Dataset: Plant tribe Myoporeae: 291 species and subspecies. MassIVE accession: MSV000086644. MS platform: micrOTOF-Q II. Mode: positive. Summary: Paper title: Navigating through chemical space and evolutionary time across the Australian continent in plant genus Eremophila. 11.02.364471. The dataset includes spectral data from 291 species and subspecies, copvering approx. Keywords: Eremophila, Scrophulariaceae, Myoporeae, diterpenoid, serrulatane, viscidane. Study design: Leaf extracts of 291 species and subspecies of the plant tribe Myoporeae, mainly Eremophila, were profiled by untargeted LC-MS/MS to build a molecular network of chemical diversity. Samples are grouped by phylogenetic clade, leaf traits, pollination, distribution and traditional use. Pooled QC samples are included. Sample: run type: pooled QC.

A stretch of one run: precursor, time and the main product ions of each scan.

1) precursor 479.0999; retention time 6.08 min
97.0462, 4
107.0804, 3
163.0370, 63
164.0401, 10
181.0659, 3
257.0388, 5
317.0659, 100
318.0672, 15
319.0675, 4
325.0941, 11
326.0788, 3

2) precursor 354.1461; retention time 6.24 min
117.0754, 8
119.0847, 14
133.0660, 7
145.0596, 7
146.0708, 22
147.0866, 7
149.0593, 11
163.0780, 28
164.0851, 72
165.1056, 8
167.0828, 8
169.1032, 9
185.0955, 13
197.0946, 12
213.0873, 24
215.1018, 9
231.1053, 11
241.0824, 17
249.1097, 7
259.1014, 9
277.1050, 100
278.1147, 14

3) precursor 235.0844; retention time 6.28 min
85.0359, 5
91.0522, 5
115.0550, 19
117.0680, 13
117.0940, 7
143.0469, 6
144.0683, 7
145.0614, 8
156.0561, 10
160.0521, 23
172.0573, 6
172.0961, 6
173.0569, 6
175.0758, 100
176.0833, 6
178.9788, 6
187.0752, 29
188.0803, 8
190.0596, 11
217.0867, 6

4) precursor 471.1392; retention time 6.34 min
71.0472, 12
85.0289, 12
129.0546, 7
163.0384, 100
164.0418, 14
165.0505, 4
181.0456, 4
252.1904, 3
273.0753, 6

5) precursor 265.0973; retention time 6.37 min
115.0532, 7
117.0681, 29
129.0678, 9
132.0521, 6
145.0663, 61
147.0404, 6
147.0777, 7
155.0584, 13
156.0611, 7
157.0679, 5
160.0499, 5
173.0592, 100
174.0724, 6
190.0620, 63
191.0659, 7
199.1033, 7
202.0604, 7
203.0662, 16
204.0734, 8
205.0876, 17
217.0858, 34
218.0886, 6

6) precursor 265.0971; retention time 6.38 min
97.0295, 7
103.0525, 6
115.0524, 17
117.0675, 15
128.0582, 6
143.0460, 5
145.0636, 86
146.0673, 17
147.0779, 10
155.0653, 12
156.0595, 13
157.0714, 8
173.0592, 100
174.0623, 11
175.0720, 8
187.0773, 7
190.0622, 70
202.0607, 6
203.0701, 16
205.0809, 21
217.0864, 52
218.0905, 7

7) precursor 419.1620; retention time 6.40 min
159.0795, 7
167.0704, 66
168.0743, 8
173.0583, 53
174.0642, 15
187.0729, 9
190.0614, 18
203.0712, 16
205.0855, 100
206.0884, 14
217.0854, 62
218.0877, 12
219.0966, 9
235.0976, 18
247.0999, 13
315.0872, 10
323.1280, 8
330.1089, 45
331.1159, 11
343.1121, 9
351.1169, 7
383.1473, 8

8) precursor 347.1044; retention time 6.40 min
77.0383, 4
79.0525, 7
83.0484, 3
95.0423, 3
103.0536, 10
107.0482, 11
111.0452, 4
121.0287, 2
131.0491, 100
132.0525, 12
133.0638, 3
135.0418, 12
149.0642, 2
163.0393, 19
222.1506, 3
275.1751, 2

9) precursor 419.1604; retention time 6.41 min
81.0314, 9
145.0631, 12
167.0705, 65
168.0755, 8
173.0587, 51
174.0654, 9
190.0604, 17
203.0714, 13
205.0843, 100
206.0901, 13
207.0648, 8
217.0851, 53
218.0891, 13
219.1007, 10
235.0944, 22
247.0944, 15
265.1079, 10
299.0890, 8
315.0866, 14
330.1086, 51
331.1108, 18
383.1469, 12

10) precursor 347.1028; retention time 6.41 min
79.0549, 5
85.0477, 2
103.0559, 7
104.0571, 2
107.0494, 12
108.0485, 4
108.0928, 2
125.0593, 3
131.0493, 100
132.0544, 7
135.0429, 18
137.0542, 2
139.0824, 2
149.0571, 6
149.0999, 3
153.0654, 2
163.0366, 27
164.0403, 2
179.0771, 2
311.0954, 2

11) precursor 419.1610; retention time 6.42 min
107.0475, 6
145.0659, 7
167.0699, 56
168.0753, 7
173.0580, 61
187.0756, 10
190.0616, 20
203.0683, 13
205.0855, 100
206.0918, 9
217.0868, 48
218.0920, 7
235.0960, 9
247.0907, 18
265.1070, 9
315.0808, 10
323.1305, 7
330.1091, 50
331.1129, 14
343.1135, 8
351.1226, 10
383.1436, 12

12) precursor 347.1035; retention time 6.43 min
77.0394, 3
79.0554, 4
83.0474, 3
103.0538, 18
107.0482, 12
109.0291, 3
111.0391, 3
125.0596, 3
131.0495, 100
131.1225, 2
132.0516, 8
135.0459, 13
136.0553, 3
142.0440, 3
149.0583, 5
149.0983, 4
153.0517, 4
163.0353, 21
164.0394, 4

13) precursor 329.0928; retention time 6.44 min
79.0582, 3
79.0766, 3
95.0466, 3
103.0544, 21
104.0692, 3
107.0501, 6
131.0493, 100
132.0520, 7
135.0428, 11
137.0396, 3
163.0387, 5
181.0495, 6
269.0771, 4
284.0673, 3
315.0837, 11
316.0898, 4

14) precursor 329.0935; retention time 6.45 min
79.0516, 3
91.0575, 3
103.0584, 11
107.0482, 10
109.0482, 3
131.0496, 100
132.0522, 11
133.0550, 4
135.0423, 9
149.1060, 2
163.0404, 10
181.0509, 6
227.0793, 3
269.0838, 4
300.0666, 3
315.0855, 17

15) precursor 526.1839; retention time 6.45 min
79.0554, 3
103.0529, 4
107.0496, 4
131.0493, 100
132.0528, 11
135.0460, 23
145.0483, 3
149.0705, 4
153.0547, 5
163.0362, 29
164.0407, 4
181.0517, 15
182.0560, 5
311.0884, 9
312.0883, 3
329.1315, 3

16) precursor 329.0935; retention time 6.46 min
79.0562, 4
93.0721, 3
103.0533, 17
107.0484, 4
127.0468, 2
131.0485, 100
132.0491, 12
135.0439, 10
135.1026, 3
137.1346, 2
163.0392, 11
181.0487, 3
269.0880, 3
272.0555, 2
315.0775, 14
316.0896, 4

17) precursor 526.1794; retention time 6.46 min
85.0262, 6
109.0317, 3
125.0535, 4
131.0490, 100
132.0516, 19
135.0436, 39
149.0616, 6
153.0513, 7
163.0375, 37
164.0441, 4
168.1532, 4
181.0521, 40
182.0554, 8
199.0609, 5
209.0869, 5
309.2449, 4
311.0954, 11
329.0974, 5
347.1265, 13
349.1466, 4

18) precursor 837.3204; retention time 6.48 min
167.0701, 12
205.0838, 34
206.0886, 5
217.0867, 8
219.1012, 5
223.0907, 5
235.0971, 34
236.0926, 10
247.0952, 10
265.1064, 100
266.1102, 23
315.0895, 4
330.1094, 16
331.1198, 6
369.1244, 8
371.1441, 8
371.2032, 4
383.1471, 17
401.1610, 72
402.1680, 15
419.1696, 12
420.1679, 10

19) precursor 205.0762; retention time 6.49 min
91.0555, 7
102.0475, 9
103.0518, 5
115.0527, 100
116.0564, 8
117.0690, 27
127.0544, 6
128.0603, 5
130.0395, 14
143.0478, 5
145.0635, 58
146.0694, 6
147.0465, 19
155.0576, 10
173.0571, 10
175.0408, 8
190.0625, 15

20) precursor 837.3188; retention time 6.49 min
167.0700, 7
205.0856, 24
206.0892, 5
217.0887, 4
235.0943, 24
236.1021, 7
247.0964, 7
265.1049, 100
266.1100, 16
330.1095, 21
331.1156, 3
332.1035, 3
369.1340, 3
369.1721, 4
371.1481, 4
383.1428, 10
401.1616, 61
402.1604, 14
403.1560, 4
419.1676, 6
419.2148, 4
420.1814, 3

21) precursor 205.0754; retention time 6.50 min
67.0187, 6
91.0524, 11
102.0468, 16
103.0549, 6
115.0544, 100
116.0563, 16
117.0324, 7
117.0715, 49
119.0685, 8
127.0556, 8
130.0351, 15
131.0506, 6
145.0241, 8
145.0637, 45
147.0490, 9
155.0628, 14
160.0444, 7
173.0549, 6
175.0355, 9
176.0333, 8
190.0609, 29
190.1141, 8

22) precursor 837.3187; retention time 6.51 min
167.0690, 6
205.0835, 34
206.0909, 6
217.0853, 6
217.1213, 4
223.0951, 5
235.0951, 27
236.0993, 6
247.0986, 3
265.1063, 100
266.1111, 20
267.1089, 3
330.1079, 13
331.1097, 5
369.1271, 8
369.1971, 3
371.1516, 3
383.1517, 9
384.1478, 3
401.1579, 78
402.1612, 10
419.1590, 6

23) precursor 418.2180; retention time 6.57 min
118.0670, 16
167.0711, 78
168.0765, 10
173.0617, 49
187.0771, 11
190.0615, 16
203.0700, 15
205.0867, 100
206.0824, 12
217.0853, 62
218.0975, 13
235.0963, 19
247.0968, 14
265.1095, 17
296.2031, 29
315.0893, 13
319.0869, 10
330.1059, 37
351.1331, 12
352.1216, 10
356.2195, 18
374.2287, 20

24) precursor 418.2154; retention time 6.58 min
118.0644, 42
146.0988, 13
167.0693, 61
173.0587, 68
174.0882, 13
181.0458, 11
190.0584, 16
203.0664, 13
205.0864, 100
206.0845, 23
217.0869, 50
234.1115, 20
235.0963, 36
265.1072, 12
296.1995, 34
314.2089, 12
330.1054, 25
356.2238, 36
374.2386, 44
375.2417, 12
383.1441, 17
418.2206, 35

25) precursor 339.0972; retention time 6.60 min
81.0296, 3
83.0483, 4
85.0253, 5
97.0279, 10
107.0851, 3
117.0320, 3
119.0884, 4
131.0482, 4
145.0282, 31
146.0261, 7
177.0544, 100
178.0570, 21
179.0861, 3
203.1166, 3
253.1137, 3
278.1382, 3

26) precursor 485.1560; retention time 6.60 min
71.0489, 31
85.0288, 21
99.0579, 7
115.0493, 10
125.1144, 6
127.0364, 8
129.0524, 17
145.0254, 6
147.0695, 12
177.0541, 100
177.1086, 13
178.0637, 16
179.0786, 10
207.0667, 6
234.0869, 8
287.0859, 7
305.1037, 6
321.1001, 6
339.1083, 12
340.1149, 6

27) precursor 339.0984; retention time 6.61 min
69.0327, 6
79.0583, 3
81.0327, 4
85.0335, 2
89.0370, 5
97.0259, 6
99.0450, 3
109.0247, 3
117.0340, 13
119.0917, 3
145.0275, 39
145.0972, 2
147.0396, 2
149.0579, 4
177.0547, 100
178.0583, 9
195.0703, 2
263.0220, 2

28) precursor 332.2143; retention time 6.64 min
67.0543, 19
83.0845, 19
91.0479, 23
93.0671, 21
107.0673, 23
109.1031, 19
111.0896, 17
112.0163, 23
118.0618, 17
119.0564, 21
119.0916, 26
120.0803, 61
123.1173, 28
125.0992, 17
136.0725, 18
137.0584, 20
145.0290, 23
148.0827, 17
164.1090, 59
174.0844, 19
192.0993, 52
314.2103, 100

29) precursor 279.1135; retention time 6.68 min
91.0557, 23
93.0699, 35
97.0287, 100
105.0698, 33
107.0854, 20
118.0759, 32
119.0837, 55
121.0629, 30
131.0863, 21
133.0643, 30
143.0838, 19
145.0661, 21
146.0708, 55
147.0792, 54
154.0780, 20
163.0737, 25
169.1016, 83
187.1129, 42
197.0947, 55
215.1085, 30
225.0872, 20
243.1016, 21

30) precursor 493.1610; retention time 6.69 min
145.0287, 9
177.0552, 100
178.0547, 12
179.0560, 2
195.0619, 3
321.1235, 2
339.1071, 31
340.1246, 8
369.2823, 3
382.1615, 2

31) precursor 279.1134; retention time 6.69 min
69.0334, 14
91.0535, 19
93.0725, 19
97.0283, 100
105.0711, 32
117.0700, 18
118.0760, 21
119.0856, 26
121.0657, 17
131.0845, 16
143.0842, 20
145.0669, 14
146.0702, 39
147.0796, 30
149.0601, 15
163.0733, 19
169.1004, 38
187.1120, 19
197.0986, 40
215.1111, 23
225.0925, 16
243.1022, 15

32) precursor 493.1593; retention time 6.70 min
85.0295, 2
145.0277, 4
177.0545, 100
178.0599, 10
195.0630, 5
339.1080, 26
340.1087, 4

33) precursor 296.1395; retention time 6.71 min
97.0299, 100
117.0676, 24
119.0842, 18
131.0830, 18
135.0805, 21
137.0573, 28
145.0626, 17
146.0720, 46
147.0794, 45
149.0591, 21
159.1206, 22
163.0786, 30
165.0889, 20
169.1012, 45
173.0943, 24
181.0979, 21
187.1099, 36
197.0967, 45
215.1058, 59
225.0937, 19
243.1030, 53
261.1093, 19

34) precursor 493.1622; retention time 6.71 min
145.0343, 3
177.0535, 100
178.0573, 12
195.0746, 2
196.0754, 2
321.0995, 3
339.1056, 23
340.1159, 6

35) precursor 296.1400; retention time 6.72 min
97.0278, 100
117.0678, 24
119.0838, 26
133.0677, 35
135.0789, 25
143.0872, 23
145.0633, 29
146.0720, 45
147.0770, 39
149.0580, 18
159.0784, 21
159.1154, 28
163.0726, 28
164.0844, 18
165.0882, 26
169.1022, 57
187.1129, 37
197.0953, 78
215.1065, 75
225.0899, 22
243.1032, 72
261.1117, 25

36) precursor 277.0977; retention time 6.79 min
69.0322, 16
91.0541, 32
97.0281, 100
105.0706, 27
117.0716, 15
118.0759, 17
119.0843, 32
121.0640, 24
129.0675, 23
133.0634, 19
135.0783, 15
145.0617, 16
146.0745, 30
147.0786, 36
159.1096, 16
163.0732, 17
169.0998, 40
187.1110, 20
197.0934, 45
213.0958, 16
215.1085, 23
243.1022, 16

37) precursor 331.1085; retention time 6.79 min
69.0403, 5
77.0398, 11
79.0547, 6
81.0305, 5
81.0685, 11
91.0530, 8
92.0566, 6
103.0577, 9
109.0671, 13
119.0486, 4
123.1125, 5
128.9853, 5
131.0487, 100
132.0533, 15
137.0586, 6
165.0488, 8
166.0841, 4
211.1762, 4
314.2082, 4

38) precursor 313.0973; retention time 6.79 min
51.0040, 4
77.0372, 4
91.0538, 9
99.0408, 4
103.0559, 25
106.0757, 4
119.0455, 7
131.0479, 100
132.0527, 15
147.0591, 5
187.0837, 4

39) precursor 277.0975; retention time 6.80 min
79.0555, 20
91.0520, 31
93.0697, 19
97.0296, 100
105.0716, 25
117.0686, 23
119.0484, 18
119.0863, 28
121.0637, 37
133.0635, 26
135.0779, 24
141.0688, 22
146.0732, 32
147.0808, 33
149.0595, 18
157.1018, 21
159.1145, 23
169.0987, 65
187.1097, 26
197.0941, 55
225.0934, 17
243.1039, 23

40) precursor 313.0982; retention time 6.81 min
67.0504, 4
77.0365, 4
91.0580, 6
100.9581, 3
103.0539, 21
119.0490, 5
131.0496, 100
132.0557, 18
133.0874, 3
137.0605, 6
147.0453, 4

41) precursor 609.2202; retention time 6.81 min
107.0473, 9
127.0352, 5
133.8810, 5
161.0418, 6
177.0442, 6
219.1023, 11
251.0930, 33
278.1041, 100
279.0863, 26
280.1263, 5
297.0886, 10
309.0987, 5
332.2341, 7
333.2269, 6
384.1602, 8
467.1845, 5

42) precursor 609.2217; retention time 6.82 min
85.0336, 6
105.0149, 7
107.0495, 10
127.0373, 9
134.0556, 7
145.0517, 8
147.0409, 9
163.0379, 5
220.0966, 7
251.0934, 44
252.0866, 8
269.1185, 6
278.1029, 100
279.0920, 21
280.1060, 6
296.1779, 6
297.1088, 10
332.2146, 6
341.1752, 5
380.0500, 6
401.1325, 5
468.1593, 6

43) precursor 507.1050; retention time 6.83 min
131.0497, 28
163.0387, 3
217.1284, 3
313.1069, 3
331.0810, 100
332.0826, 19
332.1665, 4
507.1120, 4

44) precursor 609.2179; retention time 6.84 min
77.0367, 6
91.0563, 8
97.0281, 5
98.0418, 6
107.0543, 10
119.0469, 5
127.0406, 10
128.0396, 5
135.0430, 7
145.0492, 12
165.8123, 5
219.0996, 14
251.0911, 40
269.1160, 5
278.1017, 100
279.0943, 26
279.1605, 5
280.0931, 8
297.0937, 7
332.2168, 6
384.1798, 4
457.1498, 4

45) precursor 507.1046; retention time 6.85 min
127.0373, 2
131.0483, 22
137.0511, 2
165.0537, 3
177.0548, 4
177.1340, 2
207.0775, 2
313.1059, 3
331.0804, 100
332.0895, 20
332.2284, 2
333.1126, 3

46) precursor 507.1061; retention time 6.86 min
131.0486, 15
163.0380, 2
165.0540, 8
331.0799, 100
332.0861, 17
333.0852, 2

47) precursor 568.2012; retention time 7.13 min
149.0640, 11
167.0662, 6
177.0507, 100
178.0617, 13
179.0604, 5
195.0664, 39
196.0679, 5
207.0627, 11
319.0771, 6
321.1057, 5
335.0910, 5
343.1009, 5
352.2303, 5
371.1055, 12
373.1058, 5

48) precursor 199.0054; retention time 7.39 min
53.0372, 6
77.0383, 77
78.0436, 9
79.0542, 100
80.0555, 6
83.0110, 5
89.0386, 32
90.0444, 24
98.9986, 16
105.0448, 11
105.0672, 7
107.0508, 61
108.0486, 7
118.0408, 73
125.0156, 59
127.0103, 28
135.0431, 20
145.0253, 12
146.0444, 5
152.0023, 6
153.0103, 15
163.0399, 9

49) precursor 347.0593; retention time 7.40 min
103.0529, 10
131.0488, 100
132.0516, 6
135.0436, 3
150.0294, 3
163.0386, 25
181.0023, 11
182.0015, 2
183.0031, 3

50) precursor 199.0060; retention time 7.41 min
77.0382, 62
79.0537, 87
80.0565, 7
89.0393, 46
90.0441, 16
98.9962, 23
105.0441, 15
107.0492, 54
108.0524, 6
117.0338, 6
118.0412, 95
119.0418, 8
123.0613, 6
125.0139, 100
126.0202, 8
126.9897, 10
127.0143, 19
135.0410, 27
145.0258, 6
153.0098, 15
154.9997, 8
163.0400, 9

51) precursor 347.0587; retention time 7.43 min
103.0533, 10
131.0483, 100
132.0531, 10
135.0417, 2
163.0390, 30
164.0417, 3
181.0042, 15
182.9995, 2

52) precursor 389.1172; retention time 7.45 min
117.0382, 3
121.0664, 9
121.0901, 6
137.0562, 3
145.0294, 10
146.0451, 3
149.0587, 12
149.9386, 2
150.0577, 2
159.0462, 5
171.1466, 2
175.0344, 3
177.0543, 100
178.0593, 5
183.0535, 2
193.0776, 3
195.0658, 12
200.0949, 3
234.1505, 3
283.1011, 3
297.1119, 3
343.1006, 3

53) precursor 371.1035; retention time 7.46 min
107.0806, 7
125.0602, 12
137.0604, 29
145.0251, 23
159.1136, 9
167.0799, 8
175.0365, 51
175.1050, 10
176.0412, 8
177.0560, 100
177.1468, 7
178.0539, 19
191.1564, 9
208.1147, 8
219.0949, 8
241.1467, 8
247.0640, 9
248.0928, 9
279.0950, 10
291.0913, 8
307.0999, 9
326.1214, 8

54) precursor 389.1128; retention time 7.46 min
81.0700, 3
105.0668, 3
121.0653, 6
131.0495, 2
137.0578, 3
145.0290, 11
149.0614, 13
151.0718, 3
161.0565, 2
175.0411, 3
177.0528, 100
178.0623, 7
179.0690, 5
195.0649, 13
219.0647, 2
233.1483, 3
265.0868, 3
297.1277, 2
325.0964, 2

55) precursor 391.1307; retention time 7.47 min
81.0730, 6
105.0696, 4
107.1391, 4
127.0676, 4
133.0627, 4
145.0278, 12
147.0475, 4
149.0633, 6
161.0562, 7
177.0550, 100
178.0600, 20
179.0595, 4
180.0620, 4
185.1486, 3
195.0600, 24
197.1307, 4
219.1107, 4
233.1566, 5
233.1916, 3
239.1093, 4
307.1219, 6
325.0956, 5

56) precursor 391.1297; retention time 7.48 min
93.0713, 5
121.0635, 6
125.0248, 4
125.0564, 8
145.0275, 11
149.0589, 8
151.0883, 5
152.0753, 3
159.0403, 3
161.0626, 5
177.0542, 100
178.0593, 15
179.0683, 6
195.0645, 18
196.0662, 5
229.9944, 3
233.1577, 3
234.1582, 5
283.2162, 5
297.1091, 3

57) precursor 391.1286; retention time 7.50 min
121.0609, 4
133.0685, 7
135.0805, 9
137.0593, 4
145.0333, 6
146.0359, 4
149.0573, 13
151.0928, 5
161.0564, 9
177.0532, 100
178.0575, 20
179.0649, 13
193.1193, 4
195.0577, 13
196.0685, 3
207.0823, 4
230.0743, 3
233.1540, 7
279.1039, 4

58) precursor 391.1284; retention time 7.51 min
81.0707, 7
117.0324, 5
121.0668, 12
125.0700, 6
133.0664, 7
145.0307, 9
149.0563, 6
149.0946, 6
150.0642, 5
151.0678, 9
168.0534, 5
177.0534, 100
178.0560, 19
179.0723, 11
193.1457, 6
195.0605, 23
196.0726, 5
197.0759, 6
219.0571, 5
233.1534, 6
325.1288, 6
371.2561, 6

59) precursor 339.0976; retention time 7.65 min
69.0337, 11
81.0312, 7
93.0662, 5
95.0842, 13
97.0354, 6
107.0801, 7
119.0824, 5
121.0989, 8
131.0883, 7
145.0276, 66
145.0903, 9
149.0561, 6
159.1129, 9
177.0559, 100
178.0565, 6
253.0571, 6

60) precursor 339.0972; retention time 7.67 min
93.0744, 3
97.0245, 5
105.0838, 4
123.0818, 3
132.1117, 3
145.0272, 28
148.0919, 4
163.0770, 3
177.0527, 100
178.0515, 14
179.0727, 3
187.0743, 3

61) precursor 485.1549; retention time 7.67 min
71.0486, 31
72.0528, 8
85.0277, 51
129.0539, 20
137.0574, 7
145.0309, 12
147.0654, 22
171.1236, 7
177.0531, 100
178.0546, 12
217.0958, 6
259.0936, 6
339.1119, 10
453.1269, 6

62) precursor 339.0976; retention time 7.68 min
85.0271, 5
89.0397, 4
97.0273, 8
117.0343, 14
121.0953, 3
135.0539, 5
135.1118, 3
145.0274, 35
145.1017, 3
146.0296, 5
146.0597, 4
175.0503, 4
177.0542, 100
178.0622, 12
193.1206, 3
303.1877, 4

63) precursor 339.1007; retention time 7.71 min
69.0346, 4
81.0325, 5
89.0377, 6
97.0316, 9
98.0303, 4
99.0672, 4
139.0719, 4
145.0275, 39
175.1447, 4
177.0552, 100
178.0579, 10
